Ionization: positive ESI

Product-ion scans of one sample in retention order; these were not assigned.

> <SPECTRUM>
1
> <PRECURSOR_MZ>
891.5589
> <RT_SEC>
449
891.557  100
889.579  14
889.077  15
887.626  2
887.540  1
858.562  2
749.432  1
425.341  1
411.308  2
312.300  3
311.293  22
177.113  1
117.094  1
89.060  2
END

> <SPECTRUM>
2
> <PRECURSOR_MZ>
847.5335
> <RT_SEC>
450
847.532  100
845.556  11
845.057  7
844.528  1
843.511  1
411.307  1
313.302  1
312.298  6
311.296  22
265.166  1
199.126  1
177.112  4
133.086  5
89.061  3
END

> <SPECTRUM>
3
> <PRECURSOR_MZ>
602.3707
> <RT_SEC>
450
602.369  100
600.383  9
600.027  4
599.896  5
599.397  15
598.900  25
594.711  4
313.306  3
312.297  7
311.294  39
166.090  8
133.088  6
89.061  5
85.101  4
END

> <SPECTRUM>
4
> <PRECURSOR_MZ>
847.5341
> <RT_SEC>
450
847.530  100
845.555  12
845.052  10
844.520  1
843.501  1
825.533  1
443.367  1
312.299  5
311.296  23
299.231  1
221.136  2
144.077  1
133.087  2
89.060  2
END

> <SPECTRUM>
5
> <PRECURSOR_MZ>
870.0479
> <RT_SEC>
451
870.044  100
868.074  8
867.570  14
867.066  9
866.592  6
865.624  4
865.576  3
727.914  2
471.342  2
312.298  4
311.295  21
177.113  3
133.088  2
89.060  2
END

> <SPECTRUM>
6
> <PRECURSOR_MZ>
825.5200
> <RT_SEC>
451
825.518  100
823.546  16
823.039  15
822.565  4
821.563  6
814.521  1
793.526  1
792.510  1
312.298  5
311.295  20
265.171  1
177.112  2
133.086  3
89.059  2
END

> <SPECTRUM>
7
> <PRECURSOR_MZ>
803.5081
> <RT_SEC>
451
803.506  100
801.532  13
801.025  14
800.495  2
799.536  2
312.300  5
311.294  25
309.192  1
265.172  1
221.141  2
199.125  1
177.114  1
133.085  3
89.059  3
END

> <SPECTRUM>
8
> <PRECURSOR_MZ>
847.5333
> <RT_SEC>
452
847.531  100
845.557  11
845.059  8
844.573  2
844.513  2
705.400  1
314.307  1
312.300  4
311.293  21
221.142  1
166.095  1
144.079  1
133.085  3
89.059  4
END

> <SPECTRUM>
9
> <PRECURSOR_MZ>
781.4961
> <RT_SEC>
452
781.492  100
779.524  9
779.010  12
778.540  5
778.486  1
777.537  4
639.363  1
313.304  1
312.299  6
311.294  24
221.141  1
177.113  3
133.086  3
89.061  3
END

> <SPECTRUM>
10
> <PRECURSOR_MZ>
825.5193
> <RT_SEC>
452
825.518  100
823.541  12
823.039  11
822.568  6
821.557  8
815.522  1
815.025  1
683.387  1
421.238  1
312.300  5
311.294  22
221.136  1
133.087  2
89.060  3
END

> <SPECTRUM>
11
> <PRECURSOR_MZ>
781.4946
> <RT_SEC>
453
781.493  100
779.519  15
779.015  13
778.546  4
778.483  1
777.539  4
770.500  2
312.297  5
311.295  23
265.168  1
221.136  1
177.113  3
133.087  2
89.061  2
END

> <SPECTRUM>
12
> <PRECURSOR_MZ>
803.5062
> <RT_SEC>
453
803.505  100
801.531  9
801.027  9
800.561  1
800.501  1
799.550  1
617.371  1
443.360  1
312.299  6
311.296  19
184.073  1
177.113  2
133.085  3
89.057  2
END

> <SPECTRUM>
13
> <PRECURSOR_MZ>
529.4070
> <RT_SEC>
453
529.407  100
527.385  7
526.991  1
526.846  1
526.379  14
525.853  1
525.369  1
311.296  3
285.273  1
232.126  1
188.106  1
177.109  1
166.087  1
89.060  1
END

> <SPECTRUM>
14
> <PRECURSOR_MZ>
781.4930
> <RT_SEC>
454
781.492  100
779.519  13
779.014  15
778.535  7
777.533  7
770.507  1
365.262  1
312.297  4
311.295  17
221.133  2
177.114  2
166.090  1
133.087  2
89.060  2
END

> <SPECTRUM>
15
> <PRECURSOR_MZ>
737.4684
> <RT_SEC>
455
737.466  100
735.490  12
734.988  12
734.524  4
733.527  3
312.299  6
311.295  27
311.259  1
221.142  2
199.129  1
177.110  2
133.085  3
89.060  2
87.045  1
END

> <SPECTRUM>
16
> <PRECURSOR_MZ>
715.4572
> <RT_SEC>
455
715.453  100
713.474  10
712.974  11
712.454  1
704.962  1
704.459  1
443.370  1
312.298  6
311.294  31
243.152  1
221.137  1
177.115  2
133.087  4
89.059  3
END

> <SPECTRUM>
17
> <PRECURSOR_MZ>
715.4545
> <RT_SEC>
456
715.454  100
713.475  11
712.977  16
705.471  1
704.962  1
704.466  1
312.298  5
311.294  20
265.166  1
243.153  1
221.135  1
177.109  1
133.084  2
89.059  2
END

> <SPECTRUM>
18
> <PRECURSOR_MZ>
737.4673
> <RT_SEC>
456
737.468  100
735.490  11
734.988  9
734.519  5
733.509  6
726.470  1
313.310  1
312.297  4
311.295  18
221.140  1
177.114  2
144.075  1
133.086  2
89.059  1
END

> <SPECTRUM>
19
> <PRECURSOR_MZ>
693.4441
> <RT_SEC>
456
693.441  100
691.463  8
690.962  13
690.489  3
689.472  2
682.948  1
682.446  2
312.299  8
311.295  24
265.165  2
221.140  1
177.114  4
133.085  2
89.059  3
END

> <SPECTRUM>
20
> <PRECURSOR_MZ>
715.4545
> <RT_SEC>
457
715.455  100
713.478  10
712.972  12
712.451  1
704.463  2
682.459  1
312.298  3
311.294  23
265.164  1
221.136  1
210.115  1
177.111  2
133.086  4
89.061  2
END

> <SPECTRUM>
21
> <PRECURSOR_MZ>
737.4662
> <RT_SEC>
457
737.467  100
735.491  16
735.417  2
734.989  15
734.514  10
733.504  9
726.967  1
312.298  3
311.295  20
265.248  1
221.138  1
177.111  2
89.058  2
87.044  1
END

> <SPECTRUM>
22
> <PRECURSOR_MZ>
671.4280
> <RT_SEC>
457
671.427  100
669.446  8
668.950  9
668.438  1
661.466  1
660.936  1
660.433  2
312.299  4
311.295  20
221.139  2
199.123  1
177.111  3
133.085  4
89.059  3
END

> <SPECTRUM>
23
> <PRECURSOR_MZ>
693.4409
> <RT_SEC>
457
693.440  100
691.468  10
690.964  11
690.488  6
689.479  2
682.958  1
682.452  1
312.297  5
311.295  22
276.159  1
221.141  1
177.113  2
133.088  2
89.060  3
END

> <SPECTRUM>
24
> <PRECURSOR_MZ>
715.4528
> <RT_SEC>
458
715.453  100
713.473  11
712.975  8
704.959  1
704.461  2
561.397  2
365.257  1
313.296  1
312.298  5
311.294  19
221.139  1
210.119  1
177.112  2
89.058  1
END

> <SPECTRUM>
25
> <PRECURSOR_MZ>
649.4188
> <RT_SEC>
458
649.413  100
647.436  7
646.938  9
646.454  6
646.406  1
638.930  2
507.277  1
312.297  8
311.296  32
221.143  2
177.112  3
133.087  4
89.060  2
87.047  1
END

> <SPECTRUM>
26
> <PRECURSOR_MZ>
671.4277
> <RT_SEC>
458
671.427  100
669.452  9
668.952  11
660.937  1
660.442  2
312.298  4
311.296  16
221.140  1
210.111  1
177.112  2
155.101  1
133.086  3
89.061  3
87.047  1
END

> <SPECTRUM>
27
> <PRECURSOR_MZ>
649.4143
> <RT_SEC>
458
649.413  100
647.443  7
646.935  7
646.460  5
638.423  2
312.297  7
311.294  27
232.130  2
221.144  1
177.112  2
133.087  4
117.090  1
89.060  3
87.080  1
END

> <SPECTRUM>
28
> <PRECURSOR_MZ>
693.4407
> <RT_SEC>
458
693.440  100
691.464  12
690.962  9
690.486  7
689.479  3
682.443  1
365.258  1
312.296  4
311.296  22
221.140  1
177.113  3
133.085  4
117.091  1
89.060  3
END

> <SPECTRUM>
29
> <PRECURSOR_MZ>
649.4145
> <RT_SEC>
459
649.414  100
647.439  9
646.937  7
646.463  4
645.459  1
638.926  1
638.418  1
365.259  1
312.300  4
311.295  18
243.151  1
177.112  2
133.087  3
89.060  3
END

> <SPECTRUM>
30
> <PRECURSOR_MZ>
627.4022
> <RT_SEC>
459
627.402  100
625.425  5
624.925  6
624.396  1
624.031  1
616.920  1
616.401  1
312.302  6
311.294  25
221.138  2
177.112  2
175.092  1
133.088  3
89.060  2
END

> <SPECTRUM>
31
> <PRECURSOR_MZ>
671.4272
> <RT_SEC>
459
671.427  100
669.452  9
668.947  8
661.445  1
660.945  1
660.437  2
517.372  1
443.377  1
312.297  4
311.294  19
221.138  2
177.112  3
133.087  2
89.057  1
END

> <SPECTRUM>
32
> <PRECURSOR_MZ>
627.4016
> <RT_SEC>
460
627.401  100
625.431  4
624.916  5
624.028  2
443.371  1
440.363  1
439.362  1
425.350  2
312.299  5
311.296  21
221.140  1
177.115  1
133.088  3
89.060  3
END

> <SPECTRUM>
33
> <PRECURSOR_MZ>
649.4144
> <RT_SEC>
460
649.415  100
647.502  2
647.441  7
646.931  6
646.461  6
645.457  2
365.257  1
312.299  6
311.295  21
221.136  1
177.112  3
133.084  3
117.091  2
103.077  1
END

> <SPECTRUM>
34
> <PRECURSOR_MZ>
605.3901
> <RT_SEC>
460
605.388  100
603.411  3
602.910  6
602.435  5
602.388  1
594.895  1
594.400  2
313.299  1
312.300  7
311.296  25
265.160  1
177.112  4
133.088  4
89.059  2
END

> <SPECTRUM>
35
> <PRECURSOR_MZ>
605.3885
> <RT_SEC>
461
605.387  100
603.883  1
603.418  6
602.905  4
602.432  5
602.384  1
595.396  1
594.895  2
312.298  4
311.294  20
221.137  1
177.115  2
133.089  3
89.060  2
END

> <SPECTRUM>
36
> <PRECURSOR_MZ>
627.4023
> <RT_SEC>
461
627.400  100
625.430  4
624.921  7
624.395  1
624.029  2
616.919  1
616.408  2
312.297  4
311.294  21
221.145  1
177.114  2
133.085  4
90.064  1
89.060  1
END

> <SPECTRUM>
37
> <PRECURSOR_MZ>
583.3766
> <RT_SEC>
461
583.375  100
581.867  1
581.411  2
581.358  2
580.390  2
572.890  1
572.387  1
313.293  1
312.301  5
311.295  27
221.139  1
177.109  2
133.087  3
89.060  3
END

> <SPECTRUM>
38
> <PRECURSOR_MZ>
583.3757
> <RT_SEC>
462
583.375  100
581.396  4
580.896  1
572.883  1
572.374  1
313.308  1
312.298  5
311.295  19
254.146  1
188.102  1
177.113  3
133.087  4
89.061  1
87.043  1
END

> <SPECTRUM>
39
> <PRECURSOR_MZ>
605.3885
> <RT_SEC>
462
605.389  100
603.416  6
602.912  1
602.428  4
602.378  1
594.899  2
312.296  3
311.295  19
265.158  1
177.112  3
155.100  1
133.087  3
124.084  1
89.059  2
END

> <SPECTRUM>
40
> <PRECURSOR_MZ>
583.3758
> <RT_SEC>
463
583.375  100
581.871  1
581.410  3
581.364  2
580.898  5
580.362  1
572.891  1
572.384  2
312.298  4
311.295  16
221.136  1
177.115  3
133.086  2
89.061  3
END

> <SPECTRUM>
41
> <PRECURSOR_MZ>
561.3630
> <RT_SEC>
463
561.362  100
559.845  1
559.398  3
559.351  2
558.879  3
558.410  3
550.372  1
312.298  4
311.296  24
221.140  1
177.110  2
155.099  2
133.089  4
89.060  3
END

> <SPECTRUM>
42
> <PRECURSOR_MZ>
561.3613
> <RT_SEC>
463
561.362  100
559.394  4
559.353  1
558.884  3
558.401  3
550.874  1
550.370  1
312.298  4
311.295  19
199.127  1
188.103  1
177.113  2
133.086  3
89.061  2
END

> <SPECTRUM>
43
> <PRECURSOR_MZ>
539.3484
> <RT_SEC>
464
539.349  100
537.834  2
537.377  6
537.335  3
536.373  2
423.361  2
395.232  1
327.288  2
312.292  7
311.295  32
221.145  2
177.113  4
133.087  6
89.061  2
END

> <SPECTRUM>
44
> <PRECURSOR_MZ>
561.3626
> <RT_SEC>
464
561.362  100
559.397  6
559.344  1
558.884  2
558.437  1
558.404  1
550.370  3
312.298  4
311.294  17
271.267  1
232.139  1
177.113  2
133.088  2
89.060  4
END

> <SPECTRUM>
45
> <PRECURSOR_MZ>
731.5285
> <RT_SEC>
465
731.528  100
729.517  2
729.458  2
728.600  1
728.495  1
728.443  1
712.527  1
401.296  1
331.188  1
253.848  1
184.072  1
159.089  1
133.084  1
89.063  1
END

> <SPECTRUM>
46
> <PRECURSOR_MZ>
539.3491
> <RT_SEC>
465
539.349  100
537.374  9
536.868  1
536.334  1
529.365  1
528.356  1
337.749  1
327.287  1
312.295  2
311.296  19
199.125  1
177.108  2
133.087  1
89.061  1
END

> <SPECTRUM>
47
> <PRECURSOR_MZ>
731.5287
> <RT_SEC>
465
731.528  100
729.579  1
729.492  1
729.278  1
728.546  1
728.436  1
559.385  1
393.206  1
303.172  1
189.169  1
183.100  1
183.051  1
177.112  1
145.098  1
END

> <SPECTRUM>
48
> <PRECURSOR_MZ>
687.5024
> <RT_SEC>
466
687.502  100
685.766  1
685.486  2
685.432  1
684.444  1
683.517  1
547.511  1
434.239  1
415.274  1
414.357  1
367.330  1
283.255  1
175.123  1
81.032  1
END

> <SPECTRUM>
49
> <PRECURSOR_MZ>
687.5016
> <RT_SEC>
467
687.502  100
685.580  1
685.509  1
685.472  2
684.919  1
684.549  1
684.493  1
684.456  1
667.542  1
429.254  1
409.295  1
311.297  2
227.128  1
117.079  1
END

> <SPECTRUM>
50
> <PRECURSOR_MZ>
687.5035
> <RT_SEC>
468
687.501  100
685.470  3
685.412  2
684.458  1
317.260  1
273.184  1
215.145  2
189.085  1
186.124  3
183.102  1
143.116  1
137.102  1
117.091  1
81.032  1
END

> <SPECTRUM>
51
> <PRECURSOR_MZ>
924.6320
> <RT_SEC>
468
924.634  100
922.613  4
922.016  3
921.600  4
920.680  2
920.603  1
639.363  1
311.295  1
END

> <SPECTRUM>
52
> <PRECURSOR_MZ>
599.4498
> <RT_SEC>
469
599.451  100
597.711  14
597.377  21
596.729  2
596.495  1
596.395  1
583.361  1
439.359  1
426.343  1
232.128  1
183.102  1
144.076  1
89.064  1
87.045  1
END

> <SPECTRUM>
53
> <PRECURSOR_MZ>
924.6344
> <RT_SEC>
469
924.633  100
923.121  1
922.650  2
922.599  1
921.996  2
921.615  4
639.358  3
311.302  1
END

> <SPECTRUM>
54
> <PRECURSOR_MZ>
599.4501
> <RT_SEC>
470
599.449  100
597.712  9
597.378  11
597.327  1
596.522  1
596.389  1
592.624  1
579.472  1
553.430  1
409.319  1
378.220  1
177.113  1
135.045  1
124.089  1
END

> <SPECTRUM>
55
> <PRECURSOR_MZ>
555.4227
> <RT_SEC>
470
555.423  100
553.875  1
553.683  19
553.413  2
553.348  26
552.398  1
311.292  1
177.114  1
166.091  1
146.096  1
144.078  1
133.088  1
127.150  1
89.061  3
END

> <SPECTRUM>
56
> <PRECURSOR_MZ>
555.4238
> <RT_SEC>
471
555.422  100
553.684  15
553.473  1
553.411  1
553.351  18
553.005  1
552.374  1
481.262  1
243.125  1
210.121  1
177.116  1
169.122  1
102.067  1
89.057  1
END

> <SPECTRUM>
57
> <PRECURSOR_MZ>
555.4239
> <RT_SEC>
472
555.423  100
553.860  1
553.682  17
553.351  25
553.016  1
552.916  1
552.386  1
255.153  1
232.131  1
189.103  1
177.109  1
133.087  1
102.067  1
89.060  1
END

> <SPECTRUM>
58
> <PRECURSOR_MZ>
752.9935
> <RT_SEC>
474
752.991  92
751.007  6
750.527  35
750.015  13
749.528  100
748.526  8
730.478  2
177.112  5
133.086  4
89.060  6
END

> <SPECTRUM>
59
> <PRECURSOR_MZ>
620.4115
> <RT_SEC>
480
620.411  100
618.450  14
617.931  7
617.453  45
616.446  6
558.016  5
540.007  9
477.991  5
455.985  5
393.970  7
245.938  5
177.112  5
133.085  6
89.060  4
END

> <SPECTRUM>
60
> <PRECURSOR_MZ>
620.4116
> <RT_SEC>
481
620.412  100
618.440  8
617.927  6
617.450  12
558.017  6
540.008  10
475.997  7
413.975  4
393.971  5
331.953  4
289.939  3
287.946  4
245.939  4
177.110  3
END

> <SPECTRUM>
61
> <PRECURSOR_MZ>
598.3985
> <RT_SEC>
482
598.399  100
596.426  4
595.924  3
587.912  2
587.409  2
579.451  1
341.343  1
265.165  1
199.125  2
188.098  1
177.113  1
155.102  1
133.086  4
89.058  2
END

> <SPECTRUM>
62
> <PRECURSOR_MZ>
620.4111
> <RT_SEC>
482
620.411  100
618.434  8
617.933  6
617.452  6
558.010  5
540.006  14
477.992  4
475.994  4
413.977  6
393.971  4
351.963  3
349.968  3
331.957  3
245.934  5
END

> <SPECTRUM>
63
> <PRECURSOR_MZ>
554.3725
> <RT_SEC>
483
554.372  100
552.395  4
551.392  5
543.880  1
543.383  1
358.270  1
232.135  1
210.117  1
199.127  2
177.115  1
166.091  1
133.085  3
124.080  1
89.058  2
END

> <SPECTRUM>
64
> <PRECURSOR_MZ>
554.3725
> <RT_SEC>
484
554.373  100
552.401  3
551.896  3
551.640  1
551.394  5
551.342  1
543.880  1
543.386  1
417.239  2
254.147  1
221.138  2
177.114  2
133.087  2
89.059  3
END

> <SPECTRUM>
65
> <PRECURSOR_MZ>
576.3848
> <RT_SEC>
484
576.384  100
574.418  4
573.903  1
573.431  3
573.369  1
565.898  2
565.388  2
377.211  1
343.319  1
320.195  1
241.255  1
210.116  1
199.125  1
89.060  3
END

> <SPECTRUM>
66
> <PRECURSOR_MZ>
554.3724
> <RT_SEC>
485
554.373  100
552.870  2
552.388  4
551.897  2
551.387  4
543.887  2
543.377  1
188.100  2
177.108  1
166.087  1
144.075  1
133.088  1
89.057  2
81.032  1
END

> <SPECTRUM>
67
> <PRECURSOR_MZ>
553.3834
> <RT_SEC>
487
553.383  100
551.395  3
550.407  3
543.876  1
543.394  2
532.375  1
417.241  2
214.153  1
197.227  1
177.117  1
134.089  2
115.115  2
89.061  1
81.032  1
END

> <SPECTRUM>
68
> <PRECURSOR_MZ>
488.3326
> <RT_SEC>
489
488.332  100
485.382  2
477.340  2
464.527  1
285.691  1
251.133  2
235.136  3
234.121  2
233.115  17
211.136  2
161.075  2
133.086  2
124.085  2
117.092  2
END

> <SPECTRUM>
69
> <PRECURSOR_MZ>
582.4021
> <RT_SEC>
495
582.403  100
580.425  1
580.386  1
580.335  1
579.920  1
579.390  2
572.401  1
423.390  1
272.197  1
249.204  1
243.174  1
231.199  1
214.154  2
115.112  2
END

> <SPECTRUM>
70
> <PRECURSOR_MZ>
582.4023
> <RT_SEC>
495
582.404  100
580.428  2
579.399  1
487.319  1
429.295  1
243.174  1
231.208  1
185.133  1
177.112  1
174.154  1
173.143  1
115.111  1
97.029  1
89.061  1
END

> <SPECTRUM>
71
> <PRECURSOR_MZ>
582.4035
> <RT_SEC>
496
582.403  100
580.480  1
580.423  2
579.923  2
579.490  3
579.424  1
579.392  1
572.415  1
243.176  1
214.156  1
185.134  1
173.153  1
133.084  1
115.110  1
END

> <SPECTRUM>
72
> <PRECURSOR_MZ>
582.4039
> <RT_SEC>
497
582.403  100
580.463  1
579.489  2
344.226  1
341.344  2
327.203  1
301.218  1
214.156  1
185.138  1
133.085  1
115.110  1
97.101  1
89.059  1
81.033  1
END

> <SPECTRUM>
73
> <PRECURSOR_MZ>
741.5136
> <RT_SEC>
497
741.514  100
739.535  9
739.488  7
738.542  2
737.534  2
687.131  3
677.454  2
468.328  2
461.294  2
431.211  2
284.200  3
141.175  2
121.102  2
89.057  3
END

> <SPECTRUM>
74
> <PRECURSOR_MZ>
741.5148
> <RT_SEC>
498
741.510  100
739.565  6
739.502  6
739.370  3
738.501  6
737.517  3
706.511  3
691.487  3
462.281  3
457.243  3
425.365  3
237.162  3
233.174  3
89.057  3
END

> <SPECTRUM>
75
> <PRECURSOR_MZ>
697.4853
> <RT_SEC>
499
697.485  100
695.480  11
694.954  3
694.468  4
677.501  4
507.418  8
483.365  4
385.233  3
373.258  3
310.175  3
189.123  3
185.076  3
183.096  3
127.113  3
END

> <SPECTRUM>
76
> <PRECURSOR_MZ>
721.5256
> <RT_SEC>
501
721.525  100
719.557  7
719.482  9
719.423  12
718.557  20
718.465  6
717.547  15
717.499  5
582.905  3
281.133  3
243.118  4
215.130  3
182.138  3
171.105  3
END

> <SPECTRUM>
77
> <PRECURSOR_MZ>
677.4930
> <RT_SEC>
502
677.489  100
675.465  15
675.410  8
674.535  4
674.462  8
673.783  3
499.795  3
489.365  4
365.250  3
261.178  3
213.051  3
127.040  4
117.092  3
81.081  3
END

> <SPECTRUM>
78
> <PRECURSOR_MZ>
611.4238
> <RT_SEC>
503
611.425  100
609.434  6
609.385  6
608.941  2
608.400  2
604.518  1
355.216  1
353.242  1
285.210  1
245.230  1
214.153  1
184.111  1
134.095  1
109.102  1
END

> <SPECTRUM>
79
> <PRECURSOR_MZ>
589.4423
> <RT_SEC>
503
589.443  100
587.432  8
586.433  8
343.329  6
291.211  6
250.184  6
233.182  10
175.133  32
173.152  15
159.136  7
117.090  34
116.117  7
115.110  23
99.082  6
END

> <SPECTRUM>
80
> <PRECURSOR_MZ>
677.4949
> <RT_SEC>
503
677.495  100
675.546  6
675.481  10
675.443  12
675.376  14
674.506  10
674.454  4
506.357  3
445.298  3
317.175  6
215.084  4
199.091  4
117.092  3
108.087  4
END

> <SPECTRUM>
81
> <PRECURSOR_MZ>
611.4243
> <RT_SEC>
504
611.423  100
609.441  4
609.375  4
608.944  2
608.463  1
485.349  2
411.364  1
272.196  1
243.175  1
235.035  1
231.198  1
214.157  3
185.137  1
173.153  3
END

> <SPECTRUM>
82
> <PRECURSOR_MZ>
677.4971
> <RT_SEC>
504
677.495  100
675.505  6
675.477  6
675.381  14
674.542  4
674.494  7
673.528  2
661.466  2
505.350  2
173.077  3
171.067  4
163.105  2
117.086  3
117.070  2
END

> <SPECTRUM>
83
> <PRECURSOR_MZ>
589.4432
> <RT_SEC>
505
589.445  100
587.423  9
586.444  8
349.251  7
292.220  5
291.223  4
233.174  17
176.132  4
175.133  29
173.155  28
159.136  5
117.090  43
115.112  27
115.079  6
END

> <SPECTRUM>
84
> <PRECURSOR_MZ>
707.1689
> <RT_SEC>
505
707.171  100
705.506  22
704.538  18
704.504  17
703.495  22
446.126  6
430.097  5
373.091  8
372.101  5
357.075  5
339.319  5
299.060  5
225.046  8
223.059  8
END

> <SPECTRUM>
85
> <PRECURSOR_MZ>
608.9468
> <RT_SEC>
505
608.950  81
607.403  51
606.412  58
605.424  100
423.365  46
373.243  41
330.235  54
243.175  54
185.135  46
173.149  94
165.089  43
115.108  78
81.069  60
81.033  59
END

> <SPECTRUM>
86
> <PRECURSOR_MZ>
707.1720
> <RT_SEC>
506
707.167  100
705.530  14
705.482  24
704.523  12
704.476  18
703.534  19
703.468  18
446.121  7
373.100  6
339.331  13
285.017  7
223.066  8
161.137  7
99.081  8
END

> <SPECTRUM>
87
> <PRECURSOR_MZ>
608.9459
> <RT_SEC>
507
608.937  76
607.398  88
605.428  54
546.517  53
485.341  80
330.733  73
313.231  47
289.245  53
272.196  76
233.172  45
185.137  46
173.152  100
115.121  52
81.032  66
END

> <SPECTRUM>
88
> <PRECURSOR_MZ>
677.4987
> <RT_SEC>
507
677.499  100
675.568  2
675.532  4
675.476  9
675.429  4
675.388  6
674.526  13
674.478  5
673.530  4
611.927  3
591.379  3
445.299  3
188.057  2
171.064  3
END

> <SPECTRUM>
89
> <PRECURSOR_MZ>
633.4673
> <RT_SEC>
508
633.471  100
631.447  7
631.384  3
630.429  3
630.180  2
545.427  2
507.333  2
429.302  3
421.231  2
312.299  2
283.155  2
241.102  2
171.064  4
127.039  2
END

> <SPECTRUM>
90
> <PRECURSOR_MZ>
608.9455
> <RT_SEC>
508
607.395  64
606.433  51
605.437  100
591.482  40
485.353  98
467.379  75
423.366  58
411.360  48
353.230  58
323.176  46
272.202  93
243.176  40
231.194  61
173.151  88
END

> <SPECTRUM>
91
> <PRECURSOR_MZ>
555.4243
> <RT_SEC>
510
555.422  100
553.863  5
553.042  3
552.878  5
552.462  3
552.441  3
552.392  5
476.819  3
346.253  3
225.114  3
205.120  3
190.902  4
167.142  3
133.088  5
END
